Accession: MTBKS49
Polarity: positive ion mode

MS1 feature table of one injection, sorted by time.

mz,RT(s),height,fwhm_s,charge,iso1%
633.420,817,6.4e1,3,-,-
703.268,817,3.7e1,5,-,-
675.274,817,4.3e1,6,-,-
524.372,818,1.2e2,21,1,34
113.015,818,3.9e1,10,-,-
691.288,818,3.7e1,5,-,-
572.476,819,5.4e1,5,-,-
617.428,819,4.1e1,4,-,-
606.255,820,7.7e1,10,-,-
280.262,820,3.9e1,5,-,-
182.962,821,1.1e2,40,-,-
595.254,821,5.7e1,22,-,-
654.272,822,7.3e1,18,-,-
641.282,822,6.5e1,5,-,-
245.882,822,4.3e1,27,-,-
707.471,823,5.7e1,22,-,-
595.263,823,5.6e1,4,-,-
623.296,823,4.4e1,2,-,-
243.884,824,9.4e1,38,1,24
715.401,825,4.9e1,5,-,-
531.371,825,4.8e1,6,-,-
375.168,826,3.8e1,9,-,-
670.296,826,8.1e1,6,-,-
641.288,826,6.8e1,9,-,-
597.489,826,4.6e1,13,-,-
140.995,827,5.4e1,4,-,-
688.289,827,4.6e1,18,-,-
687.295,827,8.7e1,24,-,-
111.519,827,4.7e1,21,-,-
719.294,828,3.8e1,6,-,-
658.301,828,7.1e1,11,-,-
313.273,829,5.6e1,19,-,-
139.988,829,5.0e1,24,-,-
649.413,829,4.4e1,4,-,-
618.426,829,6.0e1,4,-,-
317.206,829,4.6e1,4,-,-
690.299,829,4.3e1,6,-,-
631.398,830,4.7e1,10,-,-
708.465,830,3.8e1,11,-,-
634.420,831,8.1e1,15,-,-
280.262,831,6.5e1,12,-,-
383.256,831,6.0e1,17,-,-
616.413,833,1.0e2,9,-,-
707.466,833,5.6e1,9,-,-
149.024,835,7.7e1,64,-,-
631.405,835,4.4e1,5,-,-
391.282,835,3.9e1,14,-,-
392.275,835,3.8e1,3,-,-
687.301,836,8.0e1,5,-,-
669.286,836,6.5e1,5,-,-
618.417,836,5.1e1,4,-,-
689.283,836,5.1e1,3,-,-
703.295,837,9.4e1,29,1,47
719.303,837,3.9e1,7,1,56
670.297,839,1.5e2,16,-,-
392.280,839,4.6e1,6,-,-
223.988,839,3.7e1,19,-,-
572.476,839,6.3e1,17,-,-
685.287,840,3.7e1,8,-,-
689.299,840,6.1e1,6,1,43
653.285,840,3.8e1,5,-,-
335.152,841,1.2e2,14,-,-
352.322,841,4.7e1,14,-,-
581.411,841,3.9e1,10,-,-
280.244,842,1.3e2,7,-,-
623.290,842,6.6e1,9,-,-
704.303,842,4.5e1,10,-,-
261.221,842,4.5e1,4,-,-
337.150,843,6.6e1,7,-,-
597.489,843,5.3e1,11,-,-
607.295,843,4.1e1,10,-,-
624.309,843,3.7e1,10,-,-
607.108,844,5.0e1,8,-,-
719.296,844,4.4e1,6,-,-
399.309,844,4.2e1,4,-,-
613.491,845,3.8e1,8,-,-
433.268,845,5.5e1,7,-,-
745.459,845,3.7e1,4,-,-
672.293,846,1.1e2,22,-,-
264.240,847,5.2e1,13,-,-
399.314,847,3.7e1,3,-,-
280.238,847,1.2e2,7,-,-
772.474,847,4.2e1,4,-,-
707.473,848,6.3e1,6,-,-
812.522,848,4.8e1,14,-,-
169.029,848,4.7e1,5,-,-
139.989,848,3.8e1,22,-,-
355.284,848,8.4e1,17,-,-
451.275,848,6.0e1,8,-,-
435.289,848,4.6e1,3,-,-
384.262,848,4.4e1,12,-,-
355.280,849,8.5e1,8,-,-
859.473,849,5.0e1,8,-,-
688.297,849,4.6e1,5,-,-
140.996,849,4.0e1,5,-,-
244.952,849,7.6e1,25,-,-
451.281,849,7.2e1,13,-,-
318.212,849,4.2e1,7,-,-
647.391,849,3.9e1,9,-,-
317.210,850,1.1e2,13,-,-
